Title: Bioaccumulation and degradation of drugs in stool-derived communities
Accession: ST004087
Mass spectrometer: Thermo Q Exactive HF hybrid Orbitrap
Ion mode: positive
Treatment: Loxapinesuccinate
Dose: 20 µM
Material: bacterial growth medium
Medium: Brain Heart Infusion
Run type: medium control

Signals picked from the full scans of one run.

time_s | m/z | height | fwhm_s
167 | 389.2033 | 3.0e6 | 2
167 | 124.9999 | 2.5e6 | 2
167 | 519.2295 | 2.3e6 | 2
167 | 198.1237 | 1.7e6 | 2
167 | 64.7777 | 1.4e6 | 2
167 | 64.7787 | 9.3e5 | 2
167 | 604.2963 | 8.5e5 | 1
167 | 333.1658 | 8.2e5 | 2
167 | 433.1928 | 7.8e5 | 3
167 | 101.0712 | 6.8e5 | 2
167 | 573.2888 | 6.7e5 | 3
167 | 390.7525 | 6.4e5 | 2
167 | 404.2138 | 6.2e5 | 2
168 | 545.3077 | 2.3e6 | 2
168 | 477.2196 | 2.1e6 | 3
168 | 252.1710 | 1.8e6 | 3
168 | 551.2865 | 1.4e6 | 1
168 | 650.3667 | 1.1e6 | 4
168 | 440.2254 | 1.0e6 | 2
168 | 98.9847 | 9.5e5 | 3
168 | 442.2773 | 7.6e5 | 5
168 | 409.2447 | 7.3e5 | 2
168 | 316.1631 | 4.8e5 | 1
168 | 202.1228 | 4.2e5 | 15
168 | 109.0690 | 3.2e6 | 2
168 | 437.2510 | 3.1e6 | 5
168 | 325.0430 | 1.9e6 | 2
168 | 329.1823 | 1.6e6 | 3
168 | 83.0608 | 1.1e6 | 3
168 | 780.4981 | 1.1e6 | 2
168 | 608.2959 | 9.6e5 | 2
168 | 303.1552 | 8.2e5 | 3
168 | 292.1501 | 7.7e5 | 3
168 | 598.3921 | 6.3e5 | 1
168 | 687.3923 | 5.9e5 | 1
168 | 424.2196 | 5.5e5 | 4
168 | 435.2091 | 3.8e5 | 3
168 | 415.7279 | 3.7e5 | 4
168 | 144.0656 | 3.6e5 | 9
168 | 333.1920 | 3.5e6 | 3
168 | 362.1559 | 2.9e6 | 3
168 | 319.1403 | 2.7e6 | 2
168 | 588.2993 | 2.0e6 | 2
168 | 192.0866 | 1.4e6 | 3
168 | 245.1262 | 1.2e6 | 2
168 | 239.1392 | 1.1e6 | 4
168 | 390.1983 | 1.1e6 | 3
168 | 227.1029 | 1.1e6 | 3
168 | 606.2617 | 1.1e6 | 2
168 | 61.0317 | 8.9e5 | 2
168 | 61.0326 | 7.4e5 | 2
168 | 430.2773 | 6.4e5 | 5
168 | 63.2034 | 6.0e5 | 2
168 | 72.0511 | 5.5e5 | 5
168 | 243.1702 | 5.0e5 | 2
168 | 63.2043 | 4.3e5 | 2
168 | 414.2088 | 3.8e5 | 2
169 | 302.1349 | 1.8e6 | 2
169 | 199.0826 | 1.5e6 | 2
169 | 274.1397 | 1.4e6 | 6
169 | 436.2405 | 1.4e6 | 2
169 | 398.2040 | 1.2e6 | 3
169 | 387.1991 | 1.1e6 | 2
169 | 531.2772 | 9.3e5 | 3
169 | 74.0242 | 8.8e5 | 3
169 | 155.0427 | 8.4e5 | 2
169 | 299.1003 | 8.2e5 | 2
169 | 134.0579 | 7.7e5 | 2
169 | 302.5227 | 7.4e5 | 5
169 | 65.0485 | 7.3e5 | 3
169 | 423.2351 | 7.2e5 | 5
169 | 72.0499 | 6.9e5 | 5
169 | 226.1550 | 6.6e5 | 3
169 | 156.0769 | 5.8e5 | 3
169 | 346.1613 | 5.7e5 | 3
169 | 297.1081 | 5.7e5 | 2
169 | 98.0240 | 5.6e5 | 2
169 | 504.2301 | 5.0e5 | 5
169 | 248.1133 | 4.8e5 | 6
169 | 116.0345 | 4.8e6 | 2
169 | 631.3232 | 4.6e6 | 2
169 | 385.1290 | 3.2e6 | 2
169 | 151.0793 | 2.6e6 | 2
169 | 428.2868 | 1.9e6 | 3
169 | 453.2457 | 1.5e6 | 3
169 | 248.1242 | 1.4e6 | 3
169 | 149.0575 | 1.1e6 | 2
169 | 150.0761 | 8.5e5 | 2
169 | 395.2290 | 7.4e5 | 2
169 | 660.3196 | 6.7e5 | 3
169 | 171.0764 | 6.7e5 | 2
169 | 85.0289 | 6.5e5 | 2
169 | 359.1558 | 6.5e5 | 2
169 | 377.2215 | 6.0e5 | 2
169 | 261.1941 | 5.6e5 | 3
169 | 241.6577 | 5.0e5 | 2
169 | 367.1715 | 4.8e5 | 2
169 | 125.0711 | 4.5e5 | 23
169 | 446.2973 | 4.0e5 | 7
170 | 359.2403 | 4.5e6 | 5
170 | 188.1758 | 3.9e6 | 2
170 | 282.1184 | 3.1e6 | 4
170 | 389.2508 | 2.7e6 | 3
170 | 201.0870 | 2.7e6 | 2
170 | 678.3206 | 2.5e6 | 2
170 | 620.2773 | 2.0e6 | 2
170 | 275.1253 | 1.8e6 | 2
170 | 343.1726 | 1.6e6 | 2
170 | 189.0870 | 1.4e6 | 2
170 | 393.2246 | 1.1e6 | 2
170 | 370.2086 | 9.4e5 | 7
170 | 70.0293 | 7.9e5 | 3
170 | 388.2190 | 7.6e5 | 3
170 | 391.1824 | 6.9e5 | 5
170 | 239.1504 | 6.8e5 | 3
170 | 483.2564 | 5.6e5 | 4
170 | 442.3028 | 5.4e5 | 2
170 | 476.2357 | 4.5e5 | 4
170 | 159.0765 | 4.5e6 | 4
170 | 301.1507 | 3.2e6 | 2
170 | 238.1550 | 2.6e6 | 2
170 | 566.2935 | 2.3e6 | 2
170 | 379.2089 | 1.6e6 | 2
170 | 373.2559 | 1.4e6 | 3
170 | 162.0761 | 1.4e6 | 4
170 | 402.2716 | 1.3e6 | 3
170 | 218.1864 | 1.2e6 | 2
170 | 419.1776 | 1.1e6 | 2
170 | 359.1925 | 1.1e6 | 2
170 | 289.1510 | 1.0e6 | 5
170 | 178.0904 | 9.7e5 | 4
170 | 365.2184 | 9.3e5 | 4
170 | 371.2402 | 8.3e5 | 2
170 | 460.3133 | 7.5e5 | 6
170 | 386.2034 | 3.9e5 | 2
170 | 203.1392 | 3.9e6 | 2
170 | 204.0980 | 3.1e6 | 2
170 | 454.3026 | 2.8e6 | 3
170 | 131.1292 | 2.2e6 | 2
170 | 458.2244 | 2.1e6 | 3
170 | 283.6503 | 2.1e6 | 2
170 | 364.1535 | 1.9e6 | 2
170 | 212.1394 | 1.9e6 | 2
170 | 447.2274 | 1.8e6 | 2
170 | 408.2345 | 1.3e6 | 2
170 | 415.1942 | 1.2e6 | 2
170 | 198.0527 | 1.2e6 | 2
170 | 354.2136 | 1.1e6 | 2
170 | 533.2674 | 9.3e5 | 2
170 | 312.1667 | 8.6e5 | 2
170 | 431.1192 | 8.2e5 | 2
170 | 264.1688 | 7.0e5 | 2
170 | 228.1708 | 6.9e5 | 2
170 | 458.2974 | 6.7e5 | 4
170 | 99.3035 | 6.0e5 | 2
170 | 232.1192 | 5.2e5 | 8
170 | 254.1500 | 5.0e5 | 3
170 | 238.0452 | 4.6e5 | 2
170 | 474.2922 | 4.6e5 | 4
170 | 99.3054 | 4.2e5 | 2
170 | 124.0395 | 3.4e5 | 2
171 | 552.2304 | 4.1e6 | 2
171 | 326.1825 | 3.8e6 | 3
171 | 170.0925 | 3.6e6 | 2
171 | 274.2125 | 2.6e6 | 2
171 | 713.4197 | 2.4e6 | 2
171 | 227.6549 | 1.8e6 | 2
171 | 211.1077 | 1.4e6 | 2
171 | 343.2342 | 1.3e6 | 4
171 | 511.2508 | 1.3e6 | 3
171 | 164.1289 | 7.6e5 | 2
171 | 374.2038 | 6.7e5 | 2
171 | 460.2335 | 5.9e5 | 2
171 | 189.1235 | 5.1e5 | 2
171 | 451.2300 | 4.4e5 | 4
171 | 690.3325 | 4.3e5 | 2
171 | 272.1971 | 4.1e5 | 4
171 | 299.6871 | 3.9e5 | 2
171 | 444.2201 | 3.6e5 | 2
171 | 290.1348 | 3.9e6 | 3
171 | 334.1610 | 3.9e6 | 2
171 | 644.3074 | 3.6e6 | 2
171 | 341.2185 | 2.7e6 | 2
171 | 723.3647 | 2.4e6 | 2
171 | 315.1662 | 2.1e6 | 2
171 | 403.2302 | 1.7e6 | 8
171 | 213.1710 | 1.5e6 | 2
171 | 502.2989 | 1.3e6 | 2
171 | 319.1501 | 1.3e6 | 2
171 | 519.2930 | 1.2e6 | 3
171 | 351.2029 | 1.1e6 | 3
171 | 131.3327 | 7.0e5 | 3
171 | 372.1878 | 6.7e5 | 4
171 | 427.2303 | 5.1e5 | 4
171 | 157.1336 | 5.0e5 | 3
171 | 131.3358 | 4.7e5 | 3
171 | 260.1611 | 4.1e5 | 3
171 | 385.2196 | 4.0e5 | 2
171 | 582.2884 | 3.9e5 | 2
171 | 473.3090 | 3.6e5 | 4
